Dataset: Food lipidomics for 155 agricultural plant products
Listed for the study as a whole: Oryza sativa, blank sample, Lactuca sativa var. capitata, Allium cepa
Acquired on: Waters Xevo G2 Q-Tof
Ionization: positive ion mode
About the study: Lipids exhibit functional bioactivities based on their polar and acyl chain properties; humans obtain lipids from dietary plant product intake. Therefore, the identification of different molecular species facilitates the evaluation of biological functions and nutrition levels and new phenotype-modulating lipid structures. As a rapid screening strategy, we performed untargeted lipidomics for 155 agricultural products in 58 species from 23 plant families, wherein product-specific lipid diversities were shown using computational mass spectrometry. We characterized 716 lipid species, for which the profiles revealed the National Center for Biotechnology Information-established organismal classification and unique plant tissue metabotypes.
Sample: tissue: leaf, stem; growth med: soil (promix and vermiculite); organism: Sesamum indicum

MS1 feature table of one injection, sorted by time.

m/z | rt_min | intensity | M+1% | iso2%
858.7696 | 8.09 | 7.2e2 | - | -
780.5639 | 8.09 | 6.3e2 | - | -
1129.3259 | 8.09 | 5.3e2 | - | -
588.5734 | 8.09 | 4.6e2 | - | -
853.8030 | 8.09 | 4.2e2 | - | -
784.5536 | 8.09 | 3.9e2 | - | -
724.6960 | 8.09 | 3.6e2 | - | -
910.7739 | 8.09 | 3.6e2 | - | -
822.7704 | 8.09 | 3.2e2 | - | -
898.0584 | 8.09 | 1.6e3 | 47 | -
781.6667 | 8.09 | 7.8e2 | - | -
916.0336 | 8.09 | 6.3e2 | - | -
708.6618 | 8.09 | 5.0e2 | - | -
338.3391 | 8.09 | 3.3e2 | - | -
594.6204 | 8.09 | 3.0e2 | - | -
820.7420 | 8.10 | 1.2e3 | - | -
760.5815 | 8.10 | 6.0e2 | - | -
950.8028 | 8.10 | 5.7e2 | - | -
926.7955 | 8.10 | 5.0e2 | - | -
1189.9956 | 8.10 | 4.4e2 | - | -
207.1593 | 8.10 | 4.2e2 | - | -
199.1710 | 8.10 | 3.9e2 | - | -
114.0915 | 8.10 | 3.9e2 | - | -
899.0799 | 8.10 | 8.6e2 | - | -
881.0678 | 8.10 | 6.6e2 | - | -
1038.8789 | 8.10 | 5.6e2 | - | -
905.5462 | 8.10 | 4.0e2 | - | -
151.1204 | 8.10 | 3.7e2 | - | -
911.7590 | 8.10 | 3.5e2 | - | -
992.8440 | 8.10 | 2.9e2 | - | -
885.7729 | 8.11 | 1.3e3 | - | -
149.9296 | 8.11 | 7.7e2 | - | -
899.7704 | 8.11 | 7.1e2 | - | -
905.0609 | 8.11 | 4.1e2 | - | -
859.7664 | 8.11 | 3.8e2 | - | -
301.2168 | 8.11 | 3.7e2 | - | -
1070.3698 | 8.11 | 3.5e2 | - | -
149.1314 | 8.11 | 3.3e2 | - | -
714.5167 | 8.11 | 3.0e2 | - | -
604.6090 | 8.11 | 1.5e3 | - | -
886.7925 | 8.11 | 6.0e2 | - | -
1221.0219 | 8.11 | 5.1e2 | - | -
888.7738 | 8.11 | 4.9e2 | - | -
183.1465 | 8.11 | 3.9e2 | - | -
916.5598 | 8.11 | 3.4e2 | - | -
429.3731 | 8.12 | 1.4e3 | - | -
780.6680 | 8.12 | 1.3e3 | - | -
188.9579 | 8.12 | 7.1e2 | - | -
749.6302 | 8.12 | 4.6e2 | - | -
714.4954 | 8.12 | 4.4e2 | - | -
167.0346 | 8.12 | 3.9e2 | - | -
427.3774 | 8.12 | 3.7e2 | - | -
851.7902 | 8.12 | 3.6e2 | - | -
914.8159 | 8.12 | 3.4e2 | - | -
899.5533 | 8.12 | 2.9e2 | - | -
358.3667 | 8.12 | 7.7e2 | - | -
925.7946 | 8.12 | 6.5e2 | - | -
758.9200 | 8.12 | 6.5e2 | - | -
887.7850 | 8.12 | 5.4e2 | - | -
858.7399 | 8.12 | 5.1e2 | - | -
821.7271 | 8.12 | 4.8e2 | - | -
852.7960 | 8.12 | 4.5e2 | - | -
171.1485 | 8.12 | 3.7e2 | - | -
410.3840 | 8.12 | 3.5e2 | - | -
758.5658 | 8.13 | 6.9e2 | - | -
665.6245 | 8.13 | 5.6e2 | - | -
592.6021 | 8.13 | 4.6e2 | - | -
151.1269 | 8.13 | 3.9e2 | - | -
139.1220 | 8.13 | 3.8e2 | - | -
430.3788 | 8.13 | 8.3e2 | - | -
873.5811 | 8.13 | 7.9e2 | - | -
756.5660 | 8.13 | 7.3e2 | - | -
149.9315 | 8.13 | 7.1e2 | - | -
128.1052 | 8.13 | 6.4e2 | - | -
771.5254 | 8.13 | 6.0e2 | - | -
821.7631 | 8.13 | 6.0e2 | - | -
750.6326 | 8.13 | 5.6e2 | - | -
907.5347 | 8.13 | 5.5e2 | - | -
795.7043 | 8.13 | 4.6e2 | 81 | -
899.0698 | 8.13 | 3.5e2 | - | -
887.5820 | 8.13 | 3.5e2 | - | -
905.0811 | 8.13 | 3.3e2 | - | -
965.8161 | 8.13 | 3.3e2 | - | -
391.2821 | 8.14 | 1.4e3 | - | -
273.2571 | 8.14 | 1.1e3 | - | -
771.5130 | 8.14 | 6.4e2 | - | -
1070.3505 | 8.14 | 6.2e2 | - | -
1068.3411 | 8.14 | 5.7e2 | - | -
772.5300 | 8.14 | 5.4e2 | - | -
767.6741 | 8.14 | 3.7e2 | - | -
137.1068 | 8.14 | 3.4e2 | - | -
724.7076 | 8.14 | 3.2e2 | - | -
885.7862 | 8.14 | 1.1e3 | - | -
170.1310 | 8.14 | 9.8e2 | - | -
756.5534 | 8.14 | 9.6e2 | 30 | -
809.7489 | 8.14 | 8.3e2 | 50 | -
708.6641 | 8.14 | 7.1e2 | - | -
760.5733 | 8.14 | 6.2e2 | - | -
886.7637 | 8.14 | 4.2e2 | - | -
183.1503 | 8.14 | 4.0e2 | - | -
710.6807 | 8.14 | 3.8e2 | - | -
987.8532 | 8.14 | 3.5e2 | - | -
759.5807 | 8.14 | 3.5e2 | - | -
768.6574 | 8.14 | 3.5e2 | - | -
786.6090 | 8.14 | 3.0e2 | - | -
795.7232 | 8.14 | 5.1e2 | - | -
142.1210 | 8.14 | 4.3e2 | - | -
149.0186 | 8.14 | 4.0e2 | - | -
870.7400 | 8.14 | 3.7e2 | - | -
575.5098 | 8.14 | 3.4e2 | - | -
1541.1770 | 8.14 | 3.2e2 | 90 | -
409.3839 | 8.15 | 1.5e3 | - | -
796.7463 | 8.15 | 9.4e2 | - | -
758.9056 | 8.15 | 8.1e2 | 62 | -
147.9335 | 8.15 | 7.3e2 | - | -
783.7320 | 8.15 | 7.3e2 | - | -
1063.9200 | 8.15 | 5.6e2 | - | -
177.1658 | 8.15 | 5.0e2 | - | -
781.6761 | 8.15 | 4.1e2 | - | -
795.7419 | 8.15 | 3.9e2 | - | -
410.3901 | 8.15 | 7.0e2 | - | -
1189.0072 | 8.15 | 5.0e2 | - | -
954.8057 | 8.15 | 5.0e2 | - | -
906.5482 | 8.15 | 3.8e2 | - | -
1050.9063 | 8.15 | 2.9e2 | - | -
794.7184 | 8.16 | 9.9e2 | - | -
169.1356 | 8.16 | 8.6e2 | - | -
773.5164 | 8.16 | 7.9e2 | 64 | -
758.5850 | 8.16 | 7.1e2 | - | -
1221.0605 | 8.16 | 6.5e2 | - | -
1069.3568 | 8.16 | 5.6e2 | - | -
944.8104 | 8.16 | 4.7e2 | - | -
1113.7809 | 8.16 | 4.5e2 | - | -
725.6748 | 8.16 | 4.2e2 | - | -
724.6960 | 8.16 | 3.9e2 | - | -
950.8127 | 8.16 | 3.7e2 | - | -
392.2883 | 8.16 | 3.1e2 | - | -
758.5721 | 8.16 | 9.5e2 | - | -
580.6114 | 8.16 | 4.0e2 | - | -
917.7902 | 8.16 | 3.1e2 | - | -
794.6963 | 8.17 | 1.0e3 | - | -
1064.9309 | 8.17 | 9.7e2 | 30 | -
1037.8802 | 8.17 | 7.6e2 | - | -
772.5197 | 8.17 | 6.5e2 | - | -
759.4262 | 8.17 | 5.3e2 | - | -
690.5129 | 8.17 | 4.8e2 | - | -
1221.0432 | 8.17 | 4.5e2 | - | -
895.5554 | 8.17 | 3.4e2 | - | -
890.0392 | 8.17 | 3.0e2 | - | -
949.8013 | 8.17 | 3.0e2 | - | -
958.8505 | 8.18 | 1.2e3 | - | -
686.6668 | 8.18 | 5.1e2 | - | -
876.8124 | 8.18 | 3.4e2 | - | -
537.5604 | 8.19 | 5.7e2 | 34 | -
1188.9731 | 8.19 | 5.4e2 | - | -
960.8440 | 8.19 | 5.3e2 | - | -
554.5712 | 8.19 | 4.0e2 | - | -
129.1023 | 8.19 | 3.4e2 | - | -
279.1605 | 8.19 | 3.2e2 | - | -
554.5898 | 8.20 | 8.8e2 | - | -
849.7756 | 8.20 | 7.7e2 | - | -
966.8252 | 8.20 | 6.8e2 | - | -
892.5452 | 8.20 | 4.7e2 | - | -
1189.9958 | 8.20 | 3.0e2 | - | -
860.7492 | 8.21 | 4.9e2 | - | -
962.8409 | 8.21 | 3.7e2 | - | -
301.2204 | 8.21 | 3.5e2 | - | -
1038.8935 | 8.23 | 8.9e2 | 77 | -
886.7967 | 8.23 | 8.1e2 | - | -
873.5669 | 8.23 | 7.4e2 | - | -
911.7948 | 8.23 | 5.2e2 | - | -
910.7805 | 8.23 | 4.6e2 | - | -
834.7702 | 8.23 | 4.3e2 | - | -
877.7344 | 8.24 | 1.4e3 | 84 | 42
887.7948 | 8.24 | 1.0e3 | - | -
149.0222 | 8.24 | 7.6e2 | - | -
688.4791 | 8.24 | 3.2e2 | - | -
988.8574 | 8.25 | 9.4e2 | 62 | -
834.7530 | 8.25 | 9.0e2 | - | -
895.5637 | 8.25 | 5.2e2 | - | -
797.7468 | 8.25 | 4.6e2 | - | -
894.7158 | 8.25 | 4.5e2 | - | -
942.8265 | 8.26 | 1.2e3 | 47 | 20
1003.8374 | 8.26 | 4.3e2 | - | -
748.6162 | 8.26 | 3.5e2 | - | -
897.5824 | 8.26 | 3.2e2 | - | -
879.0567 | 8.26 | 2.9e2 | - | -
1004.8615 | 8.28 | 3.7e2 | - | -
797.7254 | 8.28 | 3.3e2 | - | -
685.6550 | 8.30 | 1.4e3 | 28 | -
942.8461 | 8.30 | 8.6e2 | - | -
968.8304 | 8.30 | 8.0e2 | - | -
1028.8670 | 8.30 | 3.6e2 | - | -
301.2162 | 8.30 | 2.9e2 | - | -
928.8257 | 8.31 | 6.0e2 | - | -
972.8318 | 8.31 | 5.9e2 | - | -
878.5569 | 8.31 | 5.3e2 | - | -
969.8128 | 8.31 | 5.1e2 | - | -
968.8551 | 8.31 | 4.7e2 | - | -
535.4307 | 8.32 | 1.3e3 | - | -
